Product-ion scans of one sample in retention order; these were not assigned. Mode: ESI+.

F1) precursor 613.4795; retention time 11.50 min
ions <- data.frame(mz_values = c(255.236, 283.262, 610.335, 610.567, 613.481),
  intensity_values = c(0.029, 0.068, 0.028, 0.026, 1.000))

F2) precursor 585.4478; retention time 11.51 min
ions <- data.frame(mz_values = c(208.207, 529.381, 585.449),
  intensity_values = c(0.029, 0.038, 1.000))

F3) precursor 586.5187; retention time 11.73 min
ions <- data.frame(mz_values = c(586.517),
  intensity_values = c(1.000))

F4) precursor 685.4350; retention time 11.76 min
ions <- data.frame(mz_values = c(685.436),
  intensity_values = c(1.000))

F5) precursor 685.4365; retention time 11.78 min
ions <- data.frame(mz_values = c(685.315, 685.437),
  intensity_values = c(0.006, 1.000))

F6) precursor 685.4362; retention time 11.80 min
ions <- data.frame(mz_values = c(685.436),
  intensity_values = c(1.000))

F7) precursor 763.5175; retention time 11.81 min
ions <- data.frame(mz_values = c(98.072, 101.071, 102.073, 120.965, 164.008, 184.076, 439.224, 599.505, 600.506, 621.487, 622.493, 623.503, 627.493, 628.503, 719.462, 720.469, 760.478, 763.508),
  intensity_values = c(0.034, 1.000, 0.055, 0.064, 0.160, 0.018, 0.020, 0.100, 0.032, 0.141, 0.045, 0.036, 0.019, 0.015, 0.095, 0.025, 0.019, 0.063))

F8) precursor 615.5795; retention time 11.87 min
ions <- data.frame(mz_values = c(613.567, 615.580),
  intensity_values = c(0.101, 1.000))

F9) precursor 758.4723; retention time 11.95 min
ions <- data.frame(mz_values = c(101.071, 120.966, 164.008, 167.979, 301.213, 437.212, 439.219, 480.247, 502.228, 599.500, 600.498, 619.463, 621.485, 622.488, 715.421, 719.464, 720.464, 758.471),
  intensity_values = c(0.041, 0.130, 0.240, 0.057, 0.060, 0.092, 0.033, 0.054, 0.079, 0.126, 0.039, 0.028, 0.200, 0.060, 0.046, 0.123, 0.029, 1.000))

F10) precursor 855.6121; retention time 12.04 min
ions <- data.frame(mz_values = c(221.154, 261.146, 262.148, 555.410, 577.385, 578.391, 595.468, 855.612),
  intensity_values = c(0.015, 0.230, 0.036, 0.020, 0.204, 0.084, 0.020, 1.000))

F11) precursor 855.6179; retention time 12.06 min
ions <- data.frame(mz_values = c(261.145, 577.383, 595.470, 617.465, 855.613),
  intensity_values = c(0.227, 0.179, 0.056, 0.049, 1.000))

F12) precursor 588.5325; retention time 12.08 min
ions <- data.frame(mz_values = c(234.224, 588.535),
  intensity_values = c(0.018, 1.000))

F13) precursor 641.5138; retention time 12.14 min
ions <- data.frame(mz_values = c(283.263, 311.300, 638.606, 641.512),
  intensity_values = c(0.163, 0.073, 0.058, 1.000))

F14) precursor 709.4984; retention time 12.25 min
ions <- data.frame(mz_values = c(95.085, 109.102, 121.102, 123.115, 135.115, 161.135, 239.237, 261.224, 282.283, 304.263, 313.274, 335.258, 573.488, 574.488, 641.511, 642.514, 643.517, 706.143),
  intensity_values = c(0.023, 0.034, 0.038, 0.028, 0.021, 0.022, 0.058, 0.038, 0.026, 0.039, 0.030, 0.026, 1.000, 0.024, 0.417, 0.169, 0.034, 0.024))

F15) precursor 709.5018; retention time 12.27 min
ions <- data.frame(mz_values = c(81.071, 95.085, 109.103, 121.100, 123.117, 239.236, 261.220, 304.262, 313.276, 335.253, 573.489, 574.492, 641.512, 642.514, 643.520, 706.489, 706.810, 707.592),
  intensity_values = c(0.034, 0.030, 0.037, 0.033, 0.027, 0.088, 0.039, 0.051, 0.031, 0.056, 1.000, 0.044, 0.349, 0.195, 0.027, 0.030, 0.022, 0.022))

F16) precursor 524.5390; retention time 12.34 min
ions <- data.frame(mz_values = c(97.099, 212.238, 213.237, 270.278, 283.265, 312.327, 313.333, 506.530, 507.529, 522.598),
  intensity_values = c(0.047, 0.765, 0.105, 0.221, 0.160, 0.256, 0.088, 0.091, 0.050, 1.000))

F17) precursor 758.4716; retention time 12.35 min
ions <- data.frame(mz_values = c(120.966, 164.009, 167.980, 185.988, 301.210, 323.195, 437.205, 438.214, 459.189, 480.243, 502.233, 599.504, 600.505, 621.485, 622.494, 719.464, 720.465, 758.472),
  intensity_values = c(0.169, 0.364, 0.090, 0.062, 0.051, 0.042, 0.134, 0.031, 0.029, 0.039, 0.085, 0.197, 0.063, 0.322, 0.059, 0.203, 0.049, 1.000))

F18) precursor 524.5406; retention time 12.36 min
ions <- data.frame(mz_values = c(212.238, 213.243, 230.246, 270.280, 270.318, 283.263, 298.351, 312.324, 381.345, 506.534, 507.536, 522.598),
  intensity_values = c(0.257, 0.076, 0.040, 0.229, 0.036, 0.216, 0.047, 0.088, 0.041, 0.073, 0.048, 1.000))

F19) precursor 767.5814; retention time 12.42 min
ions <- data.frame(mz_values = c(101.073, 120.966, 164.009, 195.099, 208.205, 489.353, 511.339, 512.349, 600.504, 601.508, 622.492, 623.488, 624.498, 721.465, 763.505, 764.518, 765.511, 767.580),
  intensity_values = c(0.040, 0.063, 0.129, 0.069, 0.103, 0.082, 0.072, 0.055, 0.052, 0.091, 0.063, 0.129, 0.046, 0.065, 0.046, 0.183, 0.039, 1.000))

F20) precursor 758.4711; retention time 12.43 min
ions <- data.frame(mz_values = c(120.967, 145.999, 164.008, 167.980, 185.990, 301.213, 415.220, 437.205, 438.210, 480.251, 502.232, 599.504, 600.505, 621.487, 622.493, 719.461, 720.469, 758.470),
  intensity_values = c(0.215, 0.026, 0.385, 0.099, 0.045, 0.063, 0.042, 0.140, 0.036, 0.054, 0.121, 0.244, 0.089, 0.366, 0.113, 0.216, 0.054, 1.000))

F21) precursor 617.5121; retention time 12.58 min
ions <- data.frame(mz_values = c(393.975, 415.971, 477.988, 540.010, 558.009, 614.546, 615.565, 617.511),
  intensity_values = c(0.037, 0.040, 0.040, 0.066, 0.046, 0.150, 0.116, 1.000))

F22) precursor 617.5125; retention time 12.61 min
ions <- data.frame(mz_values = c(477.988, 540.007, 614.548, 615.552, 617.514),
  intensity_values = c(0.047, 0.110, 0.180, 0.048, 1.000))

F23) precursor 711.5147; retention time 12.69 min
ions <- data.frame(mz_values = c(95.084, 109.101, 121.101, 123.118, 135.119, 145.101, 149.134, 239.237, 261.222, 282.279, 304.264, 313.270, 335.257, 573.489, 574.492, 575.500, 643.527, 644.531),
  intensity_values = c(0.013, 0.023, 0.025, 0.015, 0.015, 0.017, 0.014, 0.064, 0.025, 0.012, 0.056, 0.030, 0.031, 1.000, 0.291, 0.021, 0.237, 0.108))

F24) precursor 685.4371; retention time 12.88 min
ions <- data.frame(mz_values = c(617.519, 683.433, 685.436),
  intensity_values = c(0.093, 0.050, 1.000))

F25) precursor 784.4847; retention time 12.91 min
ions <- data.frame(mz_values = c(184.074, 185.989, 323.195, 327.229, 437.209, 502.233, 506.264, 741.450, 781.598, 782.597, 784.485),
  intensity_values = c(0.096, 0.065, 0.068, 0.049, 0.074, 0.065, 0.032, 0.020, 0.058, 0.039, 1.000))

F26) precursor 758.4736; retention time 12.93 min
ions <- data.frame(mz_values = c(120.966, 145.995, 164.008, 167.978, 185.990, 323.197, 437.206, 459.244, 480.251, 502.232, 505.347, 599.503, 600.508, 621.487, 622.488, 719.462, 720.464, 758.473),
  intensity_values = c(0.260, 0.040, 0.778, 0.044, 0.049, 0.065, 0.164, 0.044, 0.080, 0.083, 0.042, 0.502, 0.139, 0.666, 0.161, 0.399, 0.104, 1.000))

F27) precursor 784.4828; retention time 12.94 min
ions <- data.frame(mz_values = c(124.087, 167.979, 184.074, 185.992, 323.198, 327.225, 437.207, 438.205, 441.235, 502.232, 506.265, 741.443, 742.463, 784.486),
  intensity_values = c(0.026, 0.050, 0.039, 0.034, 0.035, 0.033, 0.058, 0.017, 0.035, 0.071, 0.037, 0.028, 0.021, 1.000))

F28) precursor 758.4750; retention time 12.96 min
ions <- data.frame(mz_values = c(120.966, 145.999, 164.008, 167.981, 185.991, 211.093, 301.211, 437.206, 480.247, 502.233, 505.353, 599.505, 600.510, 621.486, 622.489, 719.461, 720.468, 758.469),
  intensity_values = c(0.276, 0.054, 0.604, 0.074, 0.050, 0.050, 0.053, 0.157, 0.094, 0.081, 0.070, 0.473, 0.102, 0.654, 0.205, 0.402, 0.104, 1.000))

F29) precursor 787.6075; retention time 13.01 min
ions <- data.frame(mz_values = c(167.980, 184.074, 185.991, 211.093, 323.195, 327.228, 437.210, 438.216, 441.241, 459.189, 502.232, 503.235, 505.355, 506.260, 531.367, 784.488, 785.490, 787.607),
  intensity_values = c(0.088, 0.048, 0.043, 0.079, 0.032, 0.033, 0.056, 0.025, 0.030, 0.023, 0.083, 0.030, 0.038, 0.039, 0.039, 0.871, 0.513, 1.000))

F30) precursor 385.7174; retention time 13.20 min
ions <- data.frame(mz_values = c(86.096, 124.999, 157.016, 167.037, 184.073, 185.077, 191.035, 213.942, 215.956, 217.951, 222.043, 228.942, 230.937, 246.952, 271.983, 273.980, 321.007, 332.150),
  intensity_values = c(0.090, 0.079, 0.106, 0.100, 1.000, 0.092, 0.075, 0.099, 0.224, 0.093, 0.077, 0.217, 0.126, 0.092, 0.187, 0.080, 0.083, 0.150))

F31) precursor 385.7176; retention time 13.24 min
ions <- data.frame(mz_values = c(95.085, 125.000, 140.986, 169.013, 184.073, 188.923, 208.206, 213.952, 215.955, 226.937, 228.941, 256.003, 271.982, 281.097, 331.138, 332.152, 333.152, 334.156),
  intensity_values = c(0.114, 0.161, 0.100, 0.166, 1.000, 0.114, 0.165, 0.229, 0.257, 0.113, 0.304, 0.249, 0.122, 0.147, 0.136, 0.279, 0.358, 0.095))

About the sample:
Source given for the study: food metagenome
Instrument: maXis
Material: silkworm
Method: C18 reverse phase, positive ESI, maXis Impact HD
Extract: ethanol-water (19:1)
Project: GFOP - Food - Italy - Italy plate2
MassIVE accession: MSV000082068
